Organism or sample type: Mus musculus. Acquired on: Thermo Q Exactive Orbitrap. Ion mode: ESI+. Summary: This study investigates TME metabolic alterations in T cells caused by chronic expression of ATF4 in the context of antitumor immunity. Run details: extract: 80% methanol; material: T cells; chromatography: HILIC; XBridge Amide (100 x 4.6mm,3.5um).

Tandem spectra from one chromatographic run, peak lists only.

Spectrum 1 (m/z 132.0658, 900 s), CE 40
<pre>
- 69.0700: 3
- 86.0964: 100
</pre>

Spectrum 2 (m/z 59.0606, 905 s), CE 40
<pre>
- 50.0673: 100
</pre>

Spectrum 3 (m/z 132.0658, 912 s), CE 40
<pre>
- 69.0699: 3
- 86.0964: 100
</pre>

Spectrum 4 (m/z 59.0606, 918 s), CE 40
<pre>
- 51.9695: 100
</pre>

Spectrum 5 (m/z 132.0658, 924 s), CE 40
<pre>
- 69.0698: 3
- 86.0964: 100
</pre>

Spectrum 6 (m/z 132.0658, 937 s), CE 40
<pre>
- 69.0699: 4
- 86.0964: 100
</pre>

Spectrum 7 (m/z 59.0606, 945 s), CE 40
<pre>
- 54.8363: 100
</pre>

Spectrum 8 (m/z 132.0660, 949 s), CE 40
<pre>
- 69.0699: 5
- 86.0964: 100
</pre>

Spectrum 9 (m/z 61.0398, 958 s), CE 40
<pre>
- 60.0445: 19
- 61.0286: 50
- 61.0398: 100
- 61.0479: 39
</pre>

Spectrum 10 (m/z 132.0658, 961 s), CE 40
<pre>
- 69.0698: 4
- 86.0964: 100
</pre>

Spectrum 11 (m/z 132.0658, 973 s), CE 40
<pre>
- 69.0699: 3
- 86.0964: 100
</pre>

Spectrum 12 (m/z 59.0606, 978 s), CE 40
<pre>
- 50.8096: 84
- 54.9832: 100
</pre>

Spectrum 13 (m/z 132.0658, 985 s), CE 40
<pre>
- 69.0698: 5
- 86.0964: 100
</pre>

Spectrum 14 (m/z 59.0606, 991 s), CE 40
<pre>
- 52.7860: 97
- 53.8322: 100
- 55.1638: 74
</pre>

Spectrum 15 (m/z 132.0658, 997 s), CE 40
<pre>
- 69.0699: 3
- 86.0964: 100
</pre>

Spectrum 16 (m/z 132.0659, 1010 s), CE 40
<pre>
- 69.0698: 3
- 86.0964: 100
</pre>

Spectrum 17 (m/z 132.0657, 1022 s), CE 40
<pre>
- 69.0698: 4
- 86.0964: 100
</pre>

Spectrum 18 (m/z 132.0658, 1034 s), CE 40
<pre>
- 69.0700: 4
- 86.0964: 100
</pre>

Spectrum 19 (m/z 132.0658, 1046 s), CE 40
<pre>
- 69.0699: 4
- 86.0964: 100
</pre>

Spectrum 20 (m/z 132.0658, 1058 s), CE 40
<pre>
- 69.0699: 3
- 86.0964: 100
</pre>

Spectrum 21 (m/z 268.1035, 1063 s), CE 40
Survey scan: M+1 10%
<pre>
- 70.7390: 2
- 77.3835: 2
- 97.2291: 2
- 105.3876: 3
- 136.0617: 100
- 229.5935: 3
</pre>

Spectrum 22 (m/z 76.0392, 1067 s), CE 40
<pre>
- 52.8146: 9
- 54.8354: 8
- 58.0654: 100
- 59.9788: 9
</pre>

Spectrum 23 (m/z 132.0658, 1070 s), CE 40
<pre>
- 69.0698: 4
- 86.0964: 100
</pre>

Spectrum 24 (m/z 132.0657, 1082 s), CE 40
<pre>
- 69.0699: 4
- 86.0963: 100
</pre>

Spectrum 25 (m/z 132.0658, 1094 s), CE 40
<pre>
- 69.0698: 3
- 86.0963: 100
</pre>

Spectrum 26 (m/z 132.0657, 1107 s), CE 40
<pre>
- 69.0699: 3
- 86.0964: 100
</pre>

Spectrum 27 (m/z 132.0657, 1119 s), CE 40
<pre>
- 69.0699: 5
- 86.0964: 100
</pre>

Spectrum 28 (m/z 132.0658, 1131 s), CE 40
<pre>
- 69.0698: 4
- 86.0964: 100
</pre>

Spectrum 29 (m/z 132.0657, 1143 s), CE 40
<pre>
- 69.0699: 3
- 86.0964: 100
</pre>

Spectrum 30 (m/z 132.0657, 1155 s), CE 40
<pre>
- 69.0701: 5
- 86.0964: 100
</pre>

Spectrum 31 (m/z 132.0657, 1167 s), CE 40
<pre>
- 69.0699: 4
- 86.0964: 100
</pre>

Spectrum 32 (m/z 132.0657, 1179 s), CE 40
<pre>
- 69.0700: 5
- 86.0964: 100
</pre>

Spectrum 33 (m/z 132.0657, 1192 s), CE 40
<pre>
- 69.0699: 3
- 86.0964: 100
</pre>

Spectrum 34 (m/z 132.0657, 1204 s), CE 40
<pre>
- 69.0699: 4
- 86.0964: 100
</pre>

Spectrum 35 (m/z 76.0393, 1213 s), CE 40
<pre>
- 58.0654: 100
- 60.1469: 5
- 65.5733: 5
- 66.9655: 6
- 69.1197: 6
</pre>

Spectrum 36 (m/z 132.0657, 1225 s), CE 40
<pre>
- 69.0700: 4
- 86.0964: 100
</pre>

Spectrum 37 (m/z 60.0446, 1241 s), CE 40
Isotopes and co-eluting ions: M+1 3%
<pre>
- 50.6793: 86
- 51.0853: 100
- 51.1017: 99
- 57.9543: 80
</pre>

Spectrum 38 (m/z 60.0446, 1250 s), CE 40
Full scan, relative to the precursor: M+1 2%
<pre>
- 50.5425: 15
- 54.7665: 17
- 60.0446: 100
</pre>

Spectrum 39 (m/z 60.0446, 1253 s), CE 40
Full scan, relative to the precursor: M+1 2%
<pre>
- 59.1734: 100
</pre>

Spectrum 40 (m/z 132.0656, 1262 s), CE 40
<pre>
- 69.0699: 4
- 86.0964: 100
</pre>

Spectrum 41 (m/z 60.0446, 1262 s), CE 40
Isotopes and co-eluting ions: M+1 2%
<pre>
- 58.1050: 19
- 60.0446: 100
</pre>

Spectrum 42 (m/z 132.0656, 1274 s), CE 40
<pre>
- 69.0699: 4
- 86.0964: 100
</pre>

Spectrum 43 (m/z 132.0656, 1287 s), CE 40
<pre>
- 69.0699: 4
- 86.0964: 100
</pre>

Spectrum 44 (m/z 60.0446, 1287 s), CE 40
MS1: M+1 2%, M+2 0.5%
<pre>
- 54.4740: 18
- 54.5453: 14
- 57.4884: 19
- 60.0447: 100
</pre>

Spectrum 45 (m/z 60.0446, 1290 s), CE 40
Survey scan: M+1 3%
<pre>
- 59.9311: 100
</pre>

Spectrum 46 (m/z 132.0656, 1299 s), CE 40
<pre>
- 69.0700: 4
- 86.0964: 100
</pre>

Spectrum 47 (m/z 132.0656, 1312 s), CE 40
<pre>
- 69.0699: 5
- 86.0964: 100
</pre>

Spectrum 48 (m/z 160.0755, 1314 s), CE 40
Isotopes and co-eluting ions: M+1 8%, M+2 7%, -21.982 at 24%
<pre>
- 59.0564: 31
- 60.0810: 49
- 102.0912: 53
- 103.0391: 100
</pre>

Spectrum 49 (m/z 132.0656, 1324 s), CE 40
<pre>
- 69.0699: 5
- 86.0964: 100
</pre>

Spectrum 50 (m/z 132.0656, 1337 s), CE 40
<pre>
- 69.0700: 4
- 86.0964: 100
</pre>

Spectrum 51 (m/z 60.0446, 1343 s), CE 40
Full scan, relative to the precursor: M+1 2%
<pre>
- 50.5068: 93
- 51.9112: 84
- 57.8314: 100
</pre>
